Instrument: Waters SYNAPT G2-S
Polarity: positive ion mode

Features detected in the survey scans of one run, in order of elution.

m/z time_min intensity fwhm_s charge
192.155 7.03 4.5e2 6 -
141.953 7.04 7.1e2 75 -
520.348 7.11 9.8e2 4 1
525.303 7.12 7.5e2 4 -
503.318 7.13 5.2e2 5 1
564.375 7.24 1.1e3 5 1
569.332 7.24 7.2e2 3 -
608.404 7.33 5.5e2 3 -
157.078 7.46 4.5e2 14 -
696.464 7.51 4.7e2 7 -
260.184 7.52 3.1e3 4 1
182.186 7.58 4.2e3 7 -
271.151 7.63 5.3e3 9 1
287.147 7.63 5.5e2 10 -
273.167 7.65 3.2e4 10 1
335.140 7.65 1.1e3 10 -
251.184 7.65 4.8e2 13 -
289.140 7.68 6.8e2 16 -
239.087 7.74 1.8e4 9 1
217.104 7.74 6.0e3 12 1
173.076 7.74 4.0e3 10 1
155.064 7.74 2.3e3 12 1
111.037 7.74 1.2e3 9 -
291.114 7.74 5.9e2 7 -
255.062 7.74 5.2e2 10 -
229.138 7.77 8.0e3 13 1
158.185 7.77 7.0e2 9 -
243.118 7.77 6.9e2 11 -
245.114 7.83 4.8e2 13 -
211.091 7.95 5.3e2 9 -
227.056 7.97 5.1e2 7 -
104.064 7.99 5.2e2 13 -
185.111 8.04 4.8e3 6 1
84.953 8.07 1.2e3 117 -
257.135 8.09 9.8e3 7 1
236.166 8.09 1.4e3 26 -
191.137 8.17 6.3e2 13 -
104.002 8.17 5.2e2 37 -
190.929 8.19 4.6e2 44 -
177.122 8.21 1.2e3 8 1
331.212 8.26 6.1e3 9 1
255.119 8.26 1.9e3 8 1
239.089 8.26 1.0e3 10 -
309.229 8.26 5.8e2 9 -
179.102 8.30 4.7e2 8 -
329.196 8.35 1.5e3 6 -
161.091 8.36 1.5e3 8 1
171.144 8.36 9.1e2 9 -
105.027 8.38 9.1e2 9 -
133.058 8.38 5.7e2 8 -
126.965 8.38 4.5e2 13 -
233.076 8.41 1.4e4 7 1
149.054 8.41 5.3e3 7 -
96.954 8.46 4.2e3 131 -
211.060 8.51 6.2e2 9 -
163.070 8.51 4.5e2 6 -
235.043 8.53 5.6e2 15 -
277.104 8.54 1.6e3 5 -
288.217 8.56 1.4e3 6 -
213.107 8.56 1.2e3 6 -
301.163 8.58 8.2e2 7 1
232.987 8.60 3.3e3 7 -
234.985 8.60 3.0e3 8 -
170.992 8.60 1.5e3 7 -
108.998 8.60 7.2e2 7 -
236.981 8.63 5.0e2 10 -
138.040 8.69 4.9e2 16 -
174.008 8.71 6.6e2 24 -
252.025 8.71 5.5e2 45 -
389.256 8.73 7.9e2 13 -
315.180 8.76 3.8e3 10 1
462.278 8.79 1.0e6 8 1
480.289 8.79 2.5e5 8 1
337.256 8.79 7.8e4 8 1
538.296 8.79 7.5e4 8 1
319.244 8.79 2.0e4 8 1
520.284 8.79 1.3e4 8 1
209.129 8.79 9.5e3 8 -
518.241 8.79 6.2e3 8 1
570.235 8.79 5.2e3 10 1
227.140 8.79 4.9e3 8 -
413.273 8.79 4.3e3 8 1
569.228 8.79 3.3e3 10 -
126.016 8.79 2.3e3 8 -
183.112 8.79 2.2e3 8 -
534.210 8.79 2.2e3 10 -
211.144 8.79 2.1e3 8 -
152.056 8.79 2.0e3 8 -
279.108 8.79 2.0e3 10 -
574.234 8.79 1.6e3 10 -
171.112 8.79 1.4e3 9 -
157.096 8.79 1.4e3 8 -
258.594 8.79 1.4e3 8 -
159.112 8.79 1.4e3 8 -
229.155 8.79 1.3e3 10 -
115.047 8.79 6.2e2 10 -
259.614 8.79 5.2e2 10 -
554.268 8.82 6.0e4 8 1
498.301 8.82 1.6e4 8 1
551.216 8.82 1.0e4 10 1
250.609 8.82 7.6e3 10 2
536.253 8.82 6.0e3 8 1
1076.611 8.82 4.4e3 8 -
533.204 8.82 3.7e3 10 -
500.227 8.82 2.9e3 8 -
420.228 8.82 2.7e3 8 -
280.110 8.82 2.2e3 10 -
199.144 8.82 2.0e3 11 -
128.056 8.82 2.0e3 8 -
165.065 8.82 1.8e3 8 -
141.064 8.82 1.8e3 8 -
253.194 8.82 1.1e3 8 -
197.128 8.82 1.1e3 9 -
267.097 8.82 9.7e2 10 -
429.250 8.82 4.5e2 12 -
137.036 8.91 4.5e3 31 -
76.998 8.91 7.0e2 31 -
138.039 8.98 8.5e2 7 -
178.064 8.98 7.7e2 20 -
173.160 8.98 5.7e2 6 -
313.164 9.01 2.0e3 6 1
226.178 9.03 1.2e3 5 -
266.172 9.05 1.5e3 5 -
195.908 9.10 4.9e2 32 -
130.960 9.18 4.7e2 41 -
270.963 9.20 3.2e3 6 -
268.965 9.20 3.2e3 6 -
272.960 9.20 1.2e3 4 -
170.992 9.20 4.7e2 6 -
142.960 9.20 4.6e2 10 -
299.111 9.25 1.7e3 7 -
315.087 9.25 4.8e2 6 -
301.076 9.31 5.3e2 17 -
285.131 9.33 6.4e2 6 -
173.075 9.33 5.8e2 59 -
373.225 9.35 1.9e3 7 -
316.251 9.35 9.9e2 7 -
137.982 9.38 1.9e3 79 -
257.135 9.38 4.7e2 20 -
213.143 9.40 1.8e4 6 1
118.059 9.40 6.1e2 14 -
464.293 9.50 1.5e3 7 -
218.151 9.50 5.8e2 15 -
261.109 9.53 3.0e4 10 1
163.070 9.53 2.0e3 11 -
105.027 9.53 1.6e3 13 -
277.084 9.53 1.0e3 8 -
371.209 9.61 4.8e2 6 -
227.124 9.63 9.3e2 4 -
283.152 9.66 1.2e3 9 1
243.157 9.66 7.9e2 11 -
259.093 9.67 9.5e2 4 -
149.018 9.67 4.7e2 9 -
464.293 9.72 2.8e3 6 1
250.176 9.72 2.8e3 9 -
192.134 9.74 1.9e3 6 -
308.209 9.76 6.2e2 31 -
184.881 9.76 4.6e2 21 -
181.118 9.77 9.9e2 7 -
259.094 9.81 1.3e3 5 1
381.257 9.83 4.0e3 6 1
240.230 9.83 3.9e3 6 1
343.298 9.83 1.4e3 6 -
355.267 9.86 5.1e4 7 1
373.279 9.86 1.0e4 7 -
365.282 9.86 3.6e3 8 1
431.286 9.86 3.6e3 7 -
447.256 9.86 1.7e3 7 -
337.255 9.86 1.7e3 7 -
199.146 9.86 4.8e2 10 -
289.178 9.94 1.1e3 8 1
305.153 9.94 6.5e2 6 -
158.149 9.96 4.0e3 6 -
244.262 9.96 1.6e3 10 -
249.183 9.96 1.2e3 8 -
102.084 9.96 4.6e2 3 -
365.209 9.97 1.8e3 4 1
325.215 9.97 1.4e3 5 -
381.184 9.97 1.1e3 7 -
157.078 9.99 4.6e2 6 -
225.146 10.00 6.2e2 4 -
288.290 10.04 4.0e3 5 1
214.250 10.04 1.8e3 6 1
627.245 10.04 7.5e2 8 -
172.165 10.05 2.1e3 5 -
611.266 10.05 9.3e2 8 -
244.262 10.07 3.2e3 6 -
271.188 10.07 3.1e3 6 1
230.245 10.07 2.5e3 7 -
228.266 10.09 2.2e3 6 -
191.139 10.15 8.5e2 17 -
255.155 10.16 1.8e3 7 -
299.184 10.17 2.1e3 4 1
171.133 10.17 8.5e2 4 -
200.141 10.20 5.2e2 5 -
373.191 10.21 1.1e3 5 -
257.116 10.21 5.3e2 6 -
411.149 10.22 1.2e3 4 -
257.118 10.22 6.0e2 4 -
395.173 10.24 1.0e3 6 -
